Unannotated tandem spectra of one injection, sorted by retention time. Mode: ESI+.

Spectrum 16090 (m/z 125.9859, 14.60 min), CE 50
[
42.3642 : 403,
51.6094 : 357,
69.1377 : 454,
84.9596 : 866,
108.0444 : 999
]

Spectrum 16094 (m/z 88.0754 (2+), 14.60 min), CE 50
[
43.0179 : 196,
54.6597 : 94,
55.8800 : 72,
63.4471 : 75,
70.0649 : 493,
80.6819 : 79,
88.0755 : 999,
112.0398 : 85,
114.4158 : 75
]

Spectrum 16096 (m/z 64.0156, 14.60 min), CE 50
[
40.0956 : 841,
40.4090 : 999,
41.6034 : 944,
41.6288 : 966,
45.1673 : 920,
47.7387 : 915,
49.0335 : 892,
50.6637 : 856,
59.4042 : 842,
61.8032 : 842
]

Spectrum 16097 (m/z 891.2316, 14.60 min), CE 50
[
400.1653 : 398,
524.2487 : 360,
553.3054 : 579,
637.3323 : 454,
654.3604 : 999,
655.3640 : 433,
708.3710 : 367,
767.4492 : 929,
768.4451 : 574,
866.5151 : 775
]

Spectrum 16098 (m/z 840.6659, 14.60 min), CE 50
[
400.1663 : 429,
546.2631 : 345,
553.3065 : 490,
654.3591 : 999,
656.3790 : 602,
699.3994 : 360,
767.4469 : 725,
772.4211 : 651,
820.4827 : 629,
837.9468 : 507
]

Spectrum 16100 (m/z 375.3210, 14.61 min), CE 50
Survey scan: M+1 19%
[
89.5910 : 850,
125.2647 : 999
]

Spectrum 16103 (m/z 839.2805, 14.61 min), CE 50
[
110.0714 : 999,
120.0813 : 698,
129.1024 : 447,
205.8524 : 324,
511.5030 : 385,
514.8054 : 332
]

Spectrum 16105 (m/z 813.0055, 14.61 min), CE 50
[
86.0965 : 526,
110.0709 : 999,
120.0811 : 501,
129.1026 : 333
]

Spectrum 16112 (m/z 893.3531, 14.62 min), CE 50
[
457.2498 : 842,
532.1127 : 760,
553.3051 : 973,
767.4435 : 999,
772.4339 : 872,
797.8016 : 843
]

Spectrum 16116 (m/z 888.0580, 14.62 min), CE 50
[
110.0715 : 999,
135.3106 : 403,
168.9770 : 354,
200.4815 : 378,
237.7377 : 316
]

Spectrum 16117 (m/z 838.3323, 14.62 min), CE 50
[
110.0714 : 999,
204.2495 : 503,
260.8775 : 503,
298.7823 : 598
]

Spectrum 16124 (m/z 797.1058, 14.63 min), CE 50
[
553.3092 : 384,
637.3292 : 457,
654.3609 : 993,
655.3605 : 417,
693.3817 : 392,
726.3703 : 358,
749.4457 : 467,
767.4391 : 999,
768.4380 : 446,
786.4462 : 307
]

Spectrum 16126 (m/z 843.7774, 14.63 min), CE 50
[
402.1614 : 999
]

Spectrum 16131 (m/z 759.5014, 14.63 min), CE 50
[
759.2535 : 999,
1451.7649 : 647
]

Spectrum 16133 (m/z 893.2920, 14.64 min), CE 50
[
544.6403 : 576,
767.4388 : 999,
807.3894 : 592
]

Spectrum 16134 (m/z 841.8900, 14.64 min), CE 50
[
441.1898 : 336,
621.3345 : 364,
654.3662 : 999,
655.3594 : 419,
713.4198 : 320,
726.3777 : 347,
749.4370 : 344,
767.4393 : 743,
768.4521 : 539,
820.4866 : 485
]

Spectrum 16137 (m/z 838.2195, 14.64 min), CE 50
[
110.0705 : 999,
228.4162 : 810,
298.7781 : 620
]

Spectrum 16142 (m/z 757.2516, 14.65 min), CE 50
[
467.1859 : 771,
524.2437 : 638,
553.3153 : 776,
654.3545 : 999
]

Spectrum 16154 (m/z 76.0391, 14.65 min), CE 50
[
40.1682 : 917,
48.3831 : 961,
76.0390 : 999
]

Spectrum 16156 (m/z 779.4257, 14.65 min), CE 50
[
430.8602 : 867,
436.4792 : 878,
472.1460 : 964,
496.4069 : 829,
506.8528 : 885,
524.0221 : 979,
546.0936 : 995,
594.3488 : 999,
638.1714 : 846,
676.8606 : 890
]

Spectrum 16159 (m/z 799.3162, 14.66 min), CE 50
[
767.4441 : 999
]

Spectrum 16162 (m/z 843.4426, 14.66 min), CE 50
[
424.2819 : 847,
636.8378 : 851,
654.3505 : 999
]

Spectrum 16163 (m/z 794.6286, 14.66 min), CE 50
[
110.0711 : 999,
129.5560 : 581,
131.7908 : 491,
134.6246 : 505,
162.3919 : 540,
261.1108 : 552,
311.5926 : 507
]

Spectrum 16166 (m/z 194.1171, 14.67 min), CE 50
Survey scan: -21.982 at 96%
[
58.0652 : 174,
94.0475 : 113,
107.0495 : 175,
135.0440 : 999,
194.1171 : 528
]

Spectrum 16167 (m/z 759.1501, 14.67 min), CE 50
[
1480.2567 : 728,
1808.4442 : 783,
2114.1936 : 901,
4879.4043 : 999
]

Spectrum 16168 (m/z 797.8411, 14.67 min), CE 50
[
554.3088 : 792,
654.3589 : 999,
688.8820 : 777,
753.1707 : 920
]

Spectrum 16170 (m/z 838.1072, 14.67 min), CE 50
[
110.0715 : 941,
187.8157 : 999,
196.0039 : 734,
628.9525 : 925
]

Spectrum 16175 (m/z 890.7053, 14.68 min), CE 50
[
467.1898 : 261,
553.3100 : 271,
637.3303 : 283,
654.3568 : 999,
655.3600 : 341,
656.3673 : 249,
749.4395 : 305,
767.4426 : 818,
768.4490 : 384,
866.5071 : 310
]

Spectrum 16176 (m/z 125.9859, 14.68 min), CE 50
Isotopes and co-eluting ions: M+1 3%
[
84.9596 : 331,
93.0507 : 292,
105.9699 : 267,
108.0445 : 999
]

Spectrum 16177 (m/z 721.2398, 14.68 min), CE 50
[
721.4749 : 960,
4336.9688 : 999
]

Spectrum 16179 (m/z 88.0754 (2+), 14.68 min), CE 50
[
41.8820 : 95,
43.0178 : 267,
43.6442 : 95,
45.3449 : 112,
54.6626 : 113,
70.0650 : 669,
71.0488 : 128,
72.5635 : 103,
77.2632 : 101,
88.0754 : 999
]

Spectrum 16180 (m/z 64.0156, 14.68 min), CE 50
[
42.1059 : 962,
45.2455 : 828,
47.7577 : 999,
48.2419 : 875,
55.7414 : 845
]

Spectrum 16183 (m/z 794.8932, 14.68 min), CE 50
[
110.0717 : 844,
141.9047 : 861,
162.1115 : 938,
436.0359 : 999
]

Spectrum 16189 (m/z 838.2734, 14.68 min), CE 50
[
88.3167 : 890,
122.7539 : 888,
125.2055 : 999,
295.5675 : 814,
375.0886 : 751
]

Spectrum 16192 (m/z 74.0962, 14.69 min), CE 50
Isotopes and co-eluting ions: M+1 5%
[
46.0650 : 105,
74.0963 : 999
]

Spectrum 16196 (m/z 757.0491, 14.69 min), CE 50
[
525.2769 : 972,
637.3495 : 928,
654.3593 : 999,
753.6006 : 997
]

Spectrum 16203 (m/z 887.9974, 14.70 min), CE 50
[
110.0715 : 999,
129.1026 : 398,
327.0724 : 271,
470.4971 : 322,
682.9306 : 265,
709.0311 : 297,
875.9641 : 356
]

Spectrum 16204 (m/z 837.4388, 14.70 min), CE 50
[
812.8459 : 999
]

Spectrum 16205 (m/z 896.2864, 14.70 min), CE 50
[
618.5408 : 999,
831.4916 : 991
]

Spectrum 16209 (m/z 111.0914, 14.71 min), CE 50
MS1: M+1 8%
[
70.0650 : 183,
111.0915 : 999
]

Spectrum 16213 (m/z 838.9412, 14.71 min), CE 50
[
94.8723 : 255,
110.0712 : 999,
120.0813 : 250,
129.1019 : 323
]

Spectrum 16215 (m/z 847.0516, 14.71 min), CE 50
[
751.3909 : 796,
841.5922 : 999
]

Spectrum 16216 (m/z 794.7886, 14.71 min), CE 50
[
86.0959 : 921,
110.0712 : 999,
115.0121 : 780,
203.9544 : 842,
231.1005 : 786,
233.8044 : 700
]

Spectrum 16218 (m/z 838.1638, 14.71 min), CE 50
[
94.7655 : 488,
108.3201 : 467,
110.0714 : 999,
164.5585 : 486,
165.2218 : 518,
228.4187 : 687,
277.3788 : 555,
529.0674 : 586,
679.0531 : 461
]

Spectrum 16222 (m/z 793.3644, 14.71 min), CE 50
[
239.0278 : 777,
322.3121 : 909,
587.2578 : 898,
712.8237 : 963,
716.1047 : 999
]

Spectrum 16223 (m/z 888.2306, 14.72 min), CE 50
[
110.0713 : 999,
120.0804 : 332,
129.1017 : 464,
148.0412 : 292
]

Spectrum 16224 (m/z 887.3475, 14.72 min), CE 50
[
105.8703 : 360,
110.0713 : 999,
120.0807 : 552,
129.1019 : 504,
280.2514 : 349,
352.1794 : 387,
495.0323 : 407
]

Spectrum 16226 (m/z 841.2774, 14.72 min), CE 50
[
467.1866 : 302,
538.2263 : 313,
553.3113 : 533,
654.3564 : 999,
655.3597 : 296,
767.4370 : 859,
768.4496 : 314,
772.4272 : 562,
772.9305 : 284,
820.4824 : 249
]

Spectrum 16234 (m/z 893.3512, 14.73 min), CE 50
[
546.2551 : 999
]

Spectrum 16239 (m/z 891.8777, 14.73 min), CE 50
[
496.0747 : 946,
526.8058 : 999,
748.5537 : 893,
845.6909 : 921
]

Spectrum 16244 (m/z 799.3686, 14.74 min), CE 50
[
654.3594 : 713,
767.4478 : 867,
783.8705 : 999,
788.5127 : 585,
795.4177 : 636
]

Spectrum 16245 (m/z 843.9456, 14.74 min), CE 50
[
586.8442 : 621,
730.3945 : 650,
767.4332 : 999,
768.4447 : 786
]

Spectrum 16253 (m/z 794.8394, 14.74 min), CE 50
[
100.1648 : 904,
177.9944 : 876,
490.9412 : 999,
621.5751 : 951
]

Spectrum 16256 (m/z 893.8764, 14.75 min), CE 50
[
443.8903 : 999
]

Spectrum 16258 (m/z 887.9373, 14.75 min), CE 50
[
97.5707 : 569,
110.0709 : 999,
170.3065 : 463
]

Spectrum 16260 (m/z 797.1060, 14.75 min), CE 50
[
467.1875 : 493,
553.3071 : 388,
566.2891 : 363,
636.8440 : 396,
654.3593 : 999,
693.3901 : 470,
749.4347 : 552,
767.4454 : 992,
772.9282 : 446,
797.0986 : 402
]

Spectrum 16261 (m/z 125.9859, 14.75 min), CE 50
[
53.6913 : 244,
84.9601 : 453,
94.5591 : 232,
108.0445 : 999
]

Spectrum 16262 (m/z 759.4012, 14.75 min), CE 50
[
496.3136 : 684,
726.5905 : 730,
754.5434 : 999
]

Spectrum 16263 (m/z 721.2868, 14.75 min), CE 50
[
885.0583 : 737,
927.8295 : 845,
1383.1345 : 872,
4722.3130 : 999
]

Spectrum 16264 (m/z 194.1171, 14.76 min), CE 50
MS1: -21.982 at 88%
[
58.0651 : 332,
107.0490 : 179,
135.0439 : 999,
194.1176 : 387
]

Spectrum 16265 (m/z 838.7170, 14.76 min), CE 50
[
464.6360 : 818,
465.8948 : 845,
471.2328 : 881,
493.7337 : 867,
560.3611 : 933,
560.7420 : 896,
591.7356 : 896,
634.5391 : 886,
741.6218 : 832,
764.7410 : 999
]

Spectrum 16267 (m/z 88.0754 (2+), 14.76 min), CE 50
[
43.0178 : 212,
48.8376 : 77,
70.0651 : 453,
88.0757 : 999
]

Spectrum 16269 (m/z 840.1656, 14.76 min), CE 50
[
2131.0354 : 999,
2544.3501 : 873
]

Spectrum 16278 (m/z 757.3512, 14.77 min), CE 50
[
566.1318 : 398,
654.3614 : 999,
656.3597 : 484
]

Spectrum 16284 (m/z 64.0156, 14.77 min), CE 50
[
41.2139 : 942,
41.3399 : 920,
43.0075 : 962,
45.3863 : 999,
45.4904 : 939,
46.7779 : 938,
48.9470 : 968,
50.8151 : 981,
51.3525 : 961,
56.2696 : 976
]

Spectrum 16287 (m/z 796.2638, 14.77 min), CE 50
[
528.2110 : 999
]

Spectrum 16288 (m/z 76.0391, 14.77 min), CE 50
[
45.8473 : 555,
47.1781 : 620,
52.8281 : 532,
58.0649 : 773,
76.0391 : 999
]

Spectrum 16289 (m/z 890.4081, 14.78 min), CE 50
[
467.1885 : 405,
497.2156 : 438,
553.3071 : 507,
654.3589 : 999,
726.3929 : 434,
749.4551 : 552,
767.4374 : 997,
772.4216 : 440,
820.4796 : 426,
866.5054 : 551
]

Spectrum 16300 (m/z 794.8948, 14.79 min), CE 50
[
123.3863 : 659,
228.4257 : 999,
230.5689 : 609,
319.7288 : 634
]

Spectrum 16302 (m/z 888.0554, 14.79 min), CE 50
[
110.0715 : 999,
129.1018 : 491,
138.1266 : 286,
882.9192 : 309
]

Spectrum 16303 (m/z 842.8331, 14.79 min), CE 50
[
461.3531 : 731,
767.4385 : 999
]

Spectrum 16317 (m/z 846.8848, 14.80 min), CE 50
[
422.8184 : 872,
534.8382 : 999
]

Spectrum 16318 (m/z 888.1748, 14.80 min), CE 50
[
97.1543 : 374,
110.0712 : 999,
224.4368 : 367,
228.4287 : 503,
259.3821 : 380,
543.2036 : 386
]

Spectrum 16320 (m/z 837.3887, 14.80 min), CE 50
[
110.0713 : 999,
187.0024 : 276,
210.2836 : 285
]

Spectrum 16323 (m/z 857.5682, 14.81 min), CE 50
[
452.4601 : 875,
496.1717 : 943,
614.4653 : 893,
634.7569 : 857,
688.2820 : 915,
771.4694 : 855,
771.9260 : 849,
773.6184 : 999,
790.9588 : 957,
852.0688 : 982
]

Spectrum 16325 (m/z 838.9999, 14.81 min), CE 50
[
412.6311 : 682,
456.4164 : 795,
461.9967 : 999,
521.8259 : 862,
529.3845 : 648,
557.3303 : 717,
581.8459 : 806,
611.1232 : 850,
692.5196 : 713,
784.0989 : 759
]

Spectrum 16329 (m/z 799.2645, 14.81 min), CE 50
[
462.4928 : 689,
654.3596 : 866,
768.4406 : 999
]

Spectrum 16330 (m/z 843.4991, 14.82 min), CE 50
[
822.7877 : 999
]

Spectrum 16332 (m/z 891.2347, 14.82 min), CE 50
[
466.2756 : 303,
467.1886 : 393,
553.3055 : 318,
654.3536 : 880,
655.3543 : 370,
749.4481 : 392,
767.4441 : 999,
768.4424 : 404,
772.9272 : 304,
866.5092 : 326
]

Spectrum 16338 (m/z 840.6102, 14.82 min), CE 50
[
467.1828 : 576,
505.2917 : 367,
654.3557 : 898,
655.3664 : 440,
693.3737 : 453,
767.4393 : 999,
768.4355 : 397,
820.4780 : 420,
834.3271 : 422
]

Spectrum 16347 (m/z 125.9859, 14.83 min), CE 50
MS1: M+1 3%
[
44.0351 : 336,
64.9110 : 376,
84.9597 : 406,
108.0446 : 999
]

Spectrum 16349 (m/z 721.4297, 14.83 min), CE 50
[
433.2243 : 999,
607.3459 : 998
]

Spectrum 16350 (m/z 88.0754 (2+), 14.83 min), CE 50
[
43.0178 : 165,
61.9175 : 92,
69.8151 : 110,
70.0652 : 716,
73.1395 : 100,
88.0756 : 999,
93.4214 : 100,
94.6042 : 97,
130.2431 : 136
]

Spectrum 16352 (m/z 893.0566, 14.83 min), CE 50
[
432.5264 : 634,
564.4495 : 729,
586.2724 : 645,
654.3618 : 832,
748.1678 : 807,
767.4550 : 999,
865.2065 : 668
]

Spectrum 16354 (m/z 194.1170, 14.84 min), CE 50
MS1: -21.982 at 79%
[
58.0651 : 392,
107.0493 : 311,
135.0441 : 999,
194.1172 : 704
]

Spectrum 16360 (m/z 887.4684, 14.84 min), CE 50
[
419.0418 : 999,
566.8109 : 847,
619.7775 : 955
]

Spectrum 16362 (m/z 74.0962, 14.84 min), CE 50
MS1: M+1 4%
[
46.0650 : 100,
74.0963 : 999
]

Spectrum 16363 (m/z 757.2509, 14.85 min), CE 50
[
485.3015 : 677,
554.2953 : 485,
654.3646 : 999
]

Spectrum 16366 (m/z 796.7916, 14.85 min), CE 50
[
449.2537 : 443,
467.1920 : 692,
553.3119 : 451,
637.3316 : 458,
654.3598 : 999,
665.3751 : 395,
724.3672 : 408,
749.4509 : 404,
767.4437 : 871,
772.9384 : 414
]

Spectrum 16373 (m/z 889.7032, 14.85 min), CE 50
[
889.7631 : 653,
898.7859 : 999,
1854.6376 : 618
]

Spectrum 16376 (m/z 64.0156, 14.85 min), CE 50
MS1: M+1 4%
[
45.5874 : 999,
50.1822 : 896
]

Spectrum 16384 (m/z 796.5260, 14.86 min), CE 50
[
546.2557 : 694,
612.3862 : 613,
613.3501 : 645,
634.8450 : 632,
654.3608 : 999,
744.7614 : 620,
749.4302 : 911,
761.6027 : 629
]

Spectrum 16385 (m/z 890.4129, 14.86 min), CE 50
[
553.3115 : 486,
554.2847 : 335,
654.3557 : 999,
655.3560 : 386,
749.4422 : 354,
767.4402 : 914,
768.4400 : 376,
772.4286 : 331,
820.4810 : 397,
866.5060 : 500
]

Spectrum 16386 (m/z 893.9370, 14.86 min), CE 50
[
647.3558 : 999,
655.3669 : 913
]

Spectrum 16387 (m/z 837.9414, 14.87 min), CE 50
[
110.0715 : 999,
205.9868 : 652,
230.1871 : 633,
252.7963 : 702,
452.8817 : 618,
460.1969 : 643
]

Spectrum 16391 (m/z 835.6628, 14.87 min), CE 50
[
110.0714 : 999,
121.1350 : 287,
267.6613 : 294,
697.5363 : 340
]

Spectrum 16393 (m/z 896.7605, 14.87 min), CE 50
[
544.9360 : 999
]

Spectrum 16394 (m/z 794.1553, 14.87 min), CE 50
[
84.0805 : 829,
110.0717 : 999,
116.9629 : 825,
120.0813 : 957,
177.2097 : 873,
497.8122 : 810
]

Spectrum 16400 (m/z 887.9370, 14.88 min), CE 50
[
110.0715 : 999,
120.0811 : 561,
129.1028 : 421,
178.2122 : 241,
308.1293 : 247,
389.9487 : 229,
599.2546 : 266
]

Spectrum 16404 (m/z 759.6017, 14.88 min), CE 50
[
759.4014 : 929,
1081.2002 : 582,
1281.0487 : 725,
5930.7705 : 999
]

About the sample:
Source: Homo sapiens (uninfected)
MS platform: Thermo Orbitrap Exploris 240
Dose: 41 µM
Time: 8 h
Health: uninfected
Material: red blood cells
Sample: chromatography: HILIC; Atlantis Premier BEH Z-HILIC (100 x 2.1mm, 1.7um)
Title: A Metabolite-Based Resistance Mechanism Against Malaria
